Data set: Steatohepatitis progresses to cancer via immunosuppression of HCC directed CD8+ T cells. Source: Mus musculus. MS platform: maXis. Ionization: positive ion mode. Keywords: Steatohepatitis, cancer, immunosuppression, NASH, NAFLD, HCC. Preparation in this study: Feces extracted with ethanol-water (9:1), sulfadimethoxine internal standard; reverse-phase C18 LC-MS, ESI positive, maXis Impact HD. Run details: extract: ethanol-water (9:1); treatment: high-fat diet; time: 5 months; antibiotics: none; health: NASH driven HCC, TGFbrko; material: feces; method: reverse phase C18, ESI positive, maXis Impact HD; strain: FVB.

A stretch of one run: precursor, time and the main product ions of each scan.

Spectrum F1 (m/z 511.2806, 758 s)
LARGE (above 30% of base peak) | 142.9378 511.2850
MEDIUM (10-30%) | 508.5468 508.5849 509.3944 236.0045 492.4207 509.5498 509.3728 436.4154
SMALL (below 10%) | 340.2928 171.0585 207.0963 469.3390 142.9169 339.2847 508.5126 167.0698 299.2548 417.3579 157.0958 143.9361

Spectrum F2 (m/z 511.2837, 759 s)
LARGE (above 30% of base peak) | 142.9377
MEDIUM (10-30%) | 511.2845 509.3963 508.5372
SMALL (below 10%) | 144.9340 509.5606 488.2654 218.0871 508.5791 489.2916 415.3547 307.3042 190.0938 345.1830 391.1671 393.3538 329.2060 176.1220 365.7349 123.1156 264.2536 470.3358

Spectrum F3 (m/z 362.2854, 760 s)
LARGE (above 30% of base peak) | 106.0648
MEDIUM (10-30%) | 107.0663
SMALL (below 10%) | 345.3282 276.1302 300.1458 200.0934 338.2335 269.1413 362.2838 186.9937 332.7168 328.2896 347.2911 192.0079 297.1422 165.0838

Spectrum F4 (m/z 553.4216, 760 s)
LARGE (above 30% of base peak) | 553.4222 142.9375
MEDIUM (10-30%) | 511.2767 550.5917
SMALL (below 10%) | 172.1633 512.2751 551.4305 255.2360 299.0614 284.3064 529.2939 431.3647 551.6268 518.4894 425.2710 507.4669 529.2369 534.4821 355.0799 95.0836 284.1087 354.3396

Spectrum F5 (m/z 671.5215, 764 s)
LARGE (above 30% of base peak) | 671.5255 669.5057
MEDIUM (10-30%) | 668.5146
SMALL (below 10%) | 263.1633 668.4717 264.1695 669.9610 456.4267 365.2657 325.2099 373.2439 427.4167 275.1642 257.1231 429.3713 502.2991 245.2345 353.2215 355.1682 529.8853 97.1045 234.1888

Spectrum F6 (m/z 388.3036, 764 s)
LARGE (above 30% of base peak) | 106.0654
MEDIUM (10-30%) | 386.2781 369.7314
SMALL (below 10%) | 209.0835 370.2779 246.1898 171.0303 271.0989 369.1515 179.1308 189.1228 341.9904

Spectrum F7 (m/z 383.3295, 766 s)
LARGE (above 30% of base peak) | 383.3281
MEDIUM (10-30%) | 159.1186 149.0937 299.2693 207.2115 381.3347
SMALL (below 10%) | 328.3249 125.0239 135.1155 177.1283 107.0869 149.1308 368.2993 125.0724 107.0476 176.1164 253.1945 365.3111 109.1055 133.0647 189.1602 97.0677

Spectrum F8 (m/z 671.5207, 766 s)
LARGE (above 30% of base peak) | 671.5192 669.5020
MEDIUM (10-30%) | 669.4123
SMALL (below 10%) | 668.5529 365.2752 668.4879 308.3025 271.2369 377.2528 667.4796 345.2091 394.2373 101.0658 295.2618 326.3266 224.2457 347.2559 363.2221 376.2616 330.2494 211.1423 265.9097

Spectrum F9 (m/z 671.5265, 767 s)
LARGE (above 30% of base peak) | 671.5213 669.5061
SMALL (below 10%) | 669.4117 669.9547 668.4890 364.2578 355.2595 668.4284 275.1966 669.1144 248.1366 435.2301 530.4941 669.6167 277.2196 668.3578 141.1876 121.0671 290.1859 326.2832 106.0740 191.1793

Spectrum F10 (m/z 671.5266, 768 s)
LARGE (above 30% of base peak) | 671.5231 669.5030
MEDIUM (10-30%) | 669.4318
SMALL (below 10%) | 347.2563 668.4851 669.9661 232.1860 185.0884 263.1619 668.5668 145.1020 628.4058 668.4400 173.1281 600.4640 249.1397 591.3657 271.8762 625.4065 420.3884 433.3393 171.1221

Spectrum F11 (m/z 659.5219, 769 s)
LARGE (above 30% of base peak) | 659.5228 657.5042
MEDIUM (10-30%) | 656.5084 523.4702 641.5248
SMALL (below 10%) | 617.4075 337.1668 576.4587 325.2126 289.2361 148.0074 642.4669 141.0769 547.4954 471.9798 472.4020 421.2717 639.5037 359.2872 421.2534 137.1321 115.0334

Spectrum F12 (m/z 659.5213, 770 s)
LARGE (above 30% of base peak) | 659.5208 657.5074
MEDIUM (10-30%) | 656.5246 656.4799
SMALL (below 10%) | 101.0715 523.4736 559.4291 124.0876 271.2154 576.4444 617.4136 128.0301 421.2669 641.5236 294.2390 334.2372 161.8176 655.5308 546.4844 641.4929 136.1092 207.1423
